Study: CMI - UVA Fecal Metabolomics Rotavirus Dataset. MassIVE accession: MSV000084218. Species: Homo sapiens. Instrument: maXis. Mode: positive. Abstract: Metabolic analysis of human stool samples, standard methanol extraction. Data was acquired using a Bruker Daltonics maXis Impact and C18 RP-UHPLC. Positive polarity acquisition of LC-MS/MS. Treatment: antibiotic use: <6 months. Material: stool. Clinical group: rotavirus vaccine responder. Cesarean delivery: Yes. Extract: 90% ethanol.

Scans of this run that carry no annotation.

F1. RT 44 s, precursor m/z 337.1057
picco 91.0390 int. 7, picco 97.0651 int. 6, picco 105.0343 int. 8, picco 114.0940 int. 7, picco 116.0736 int. 7, picco 117.0518 int. 6, picco 127.0376 int. 7, picco 138.0534 int. 13, picco 145.0464 int. 7, picco 168.0643 int. 7, picco 173.9709 int. 9, picco 187.0824 int. 13, picco 189.0843 int. 8, picco 256.9913 int. 7, picco 281.0587 int. 6, picco 283.1024 int. 7, picco 289.0070 int. 8, picco 337.1042 int. 100

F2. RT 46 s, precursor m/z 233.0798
picco 84.9606 int. 35, picco 97.9686 int. 8, picco 100.9712 int. 19, picco 118.9790 int. 8, picco 125.9873 int. 17, picco 128.9920 int. 13, picco 137.0565 int. 13, picco 143.9934 int. 17, picco 144.9590 int. 14, picco 147.0403 int. 13, picco 149.0084 int. 9, picco 162.9734 int. 13, picco 174.0142 int. 10, picco 190.9616 int. 8, picco 197.0795 int. 9, picco 199.0516 int. 8, picco 204.0047 int. 10, picco 233.0804 int. 100

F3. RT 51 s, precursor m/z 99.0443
picco 80.9942 int. 16, picco 99.0443 int. 100

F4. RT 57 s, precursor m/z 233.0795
picco 84.0810 int. 17, picco 84.9594 int. 41, picco 111.0290 int. 15, picco 115.0105 int. 15, picco 119.9616 int. 15, picco 125.9876 int. 42, picco 128.9860 int. 15, picco 143.9964 int. 26, picco 146.9977 int. 22, picco 149.9827 int. 15, picco 162.9645 int. 31, picco 165.0691 int. 17, picco 180.9798 int. 29, picco 190.9733 int. 15, picco 218.0700 int. 23, picco 225.0363 int. 15, picco 225.0682 int. 16, picco 233.0803 int. 100

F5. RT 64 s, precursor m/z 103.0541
picco 77.0375 int. 20, picco 84.9604 int. 30, picco 85.0291 int. 4, picco 86.0990 int. 8, picco 88.0247 int. 9, picco 95.0480 int. 5, picco 103.0536 int. 100

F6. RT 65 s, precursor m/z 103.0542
picco 84.9587 int. 47, picco 103.0555 int. 100

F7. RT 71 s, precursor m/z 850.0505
picco 132.9976 int. 3, picco 153.0033 int. 10, picco 165.9410 int. 4, picco 188.0074 int. 4, picco 204.0769 int. 3, picco 225.9364 int. 3, picco 228.9106 int. 3, picco 299.9290 int. 6, picco 335.9427 int. 4, picco 431.9585 int. 4, picco 500.9988 int. 5, picco 671.3033 int. 3, picco 675.9747 int. 12, picco 695.9897 int. 3, picco 726.5760 int. 3, picco 807.9993 int. 100, picco 809.0071 int. 19, picco 850.0558 int. 7

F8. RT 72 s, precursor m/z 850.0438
picco 138.0536 int. 8, picco 210.9820 int. 5, picco 212.9163 int. 6, picco 227.9238 int. 7, picco 228.9115 int. 8, picco 245.9399 int. 9, picco 246.9219 int. 5, picco 319.9336 int. 8, picco 359.9479 int. 6, picco 415.9805 int. 8, picco 451.9604 int. 9, picco 495.1200 int. 5, picco 636.9321 int. 6, picco 675.9868 int. 15, picco 693.2792 int. 5, picco 695.9829 int. 7, picco 807.9998 int. 100, picco 809.0076 int. 21

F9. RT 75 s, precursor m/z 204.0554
picco 84.9595 int. 100, picco 109.0650 int. 15, picco 110.0582 int. 13, picco 126.0581 int. 25, picco 128.9443 int. 11, picco 131.9827 int. 12, picco 143.9993 int. 22, picco 144.0650 int. 21, picco 148.9877 int. 15, picco 158.0829 int. 11, picco 160.1146 int. 9, picco 161.0130 int. 13, picco 161.0718 int. 15, picco 163.0314 int. 9, picco 171.0635 int. 10, picco 181.0464 int. 11, picco 186.0811 int. 15, picco 186.1230 int. 14

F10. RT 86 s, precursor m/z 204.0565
picco 84.9602 int. 100, picco 86.0993 int. 9, picco 98.9714 int. 12, picco 98.9921 int. 10, picco 105.0324 int. 9, picco 125.9976 int. 9, picco 128.9447 int. 11, picco 132.0898 int. 12, picco 132.9454 int. 9, picco 139.1114 int. 12, picco 144.0038 int. 11, picco 146.9325 int. 10, picco 151.0798 int. 11, picco 153.0959 int. 12, picco 161.0529 int. 10, picco 163.9386 int. 19, picco 169.0853 int. 22, picco 179.0271 int. 15

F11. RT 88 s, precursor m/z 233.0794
picco 84.9596 int. 41, picco 86.0627 int. 11, picco 86.0952 int. 12, picco 100.9697 int. 17, picco 100.9960 int. 18, picco 131.9817 int. 14, picco 133.9672 int. 13, picco 140.0833 int. 17, picco 144.9468 int. 15, picco 146.0848 int. 11, picco 162.9745 int. 35, picco 165.0095 int. 23, picco 172.0230 int. 11, picco 180.9850 int. 24, picco 187.1396 int. 12, picco 190.9636 int. 19, picco 206.1302 int. 12, picco 233.0809 int. 100

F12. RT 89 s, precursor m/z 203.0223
picco 84.9598 int. 47, picco 97.9704 int. 59, picco 111.0834 int. 22, picco 113.9632 int. 20, picco 118.9422 int. 100, picco 131.9763 int. 14, picco 132.9740 int. 27, picco 136.9517 int. 27, picco 141.9610 int. 57, picco 145.0210 int. 20, picco 156.1414 int. 20, picco 158.1200 int. 21, picco 159.9698 int. 100, picco 160.9682 int. 26, picco 162.1788 int. 14, picco 167.1074 int. 18, picco 179.0013 int. 23, picco 186.0736 int. 14
